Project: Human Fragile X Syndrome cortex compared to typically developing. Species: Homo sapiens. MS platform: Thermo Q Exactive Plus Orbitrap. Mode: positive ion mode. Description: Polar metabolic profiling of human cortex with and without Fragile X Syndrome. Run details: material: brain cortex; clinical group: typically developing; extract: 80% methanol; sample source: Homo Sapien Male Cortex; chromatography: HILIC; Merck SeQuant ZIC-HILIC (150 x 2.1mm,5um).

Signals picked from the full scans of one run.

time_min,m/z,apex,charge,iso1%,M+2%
6.24,182.165,3.4e5,-,-,-
6.24,96.045,2.3e5,-,-,-
6.24,284.197,1.5e5,-,-,-
6.24,205.082,1.1e5,-,-,-
6.24,237.087,9.9e4,-,-,-
6.24,883.391,7.8e4,-,-,-
6.24,232.169,5.1e4,-,-,-
6.24,384.187,4.4e4,-,-,-
6.27,168.066,3.1e5,-,-,-
6.27,111.056,1.9e5,-,-,-
6.27,230.113,9.8e4,-,-,-
6.27,108.045,9.0e4,-,-,-
6.27,465.169,8.8e4,-,-,-
6.27,289.176,6.8e4,-,-,-
6.27,286.958,6.8e4,-,-,-
6.27,121.040,6.4e4,-,-,-
6.27,326.071,6.3e4,-,-,-
6.27,256.263,6.3e4,-,-,-
6.27,118.123,6.3e4,-,-,-
6.27,194.039,6.3e4,-,-,-
6.27,163.075,5.1e4,-,-,-
6.27,187.116,5.0e4,-,-,-
6.27,487.163,4.7e4,-,-,-
6.29,125.071,5.7e5,-,-,-
6.29,119.086,5.7e5,-,-,-
6.29,487.178,2.3e5,1,36,-
6.29,120.066,9.1e4,-,-,-
6.29,304.175,6.0e4,-,-,-
6.29,93.212,5.7e4,-,-,-
6.29,286.237,5.7e4,-,-,-
6.31,295.129,1.3e5,-,-,-
6.31,187.104,1.2e5,-,-,-
6.31,170.970,1.1e5,-,-,-
6.31,111.044,9.6e4,-,-,-
6.31,109.101,5.9e4,-,-,-
6.31,161.096,5.3e4,-,-,-
6.34,148.097,5.7e5,-,-,-
6.34,212.091,2.1e5,-,-,-
6.34,261.144,2.0e5,-,-,-
6.34,314.171,1.9e5,-,-,-
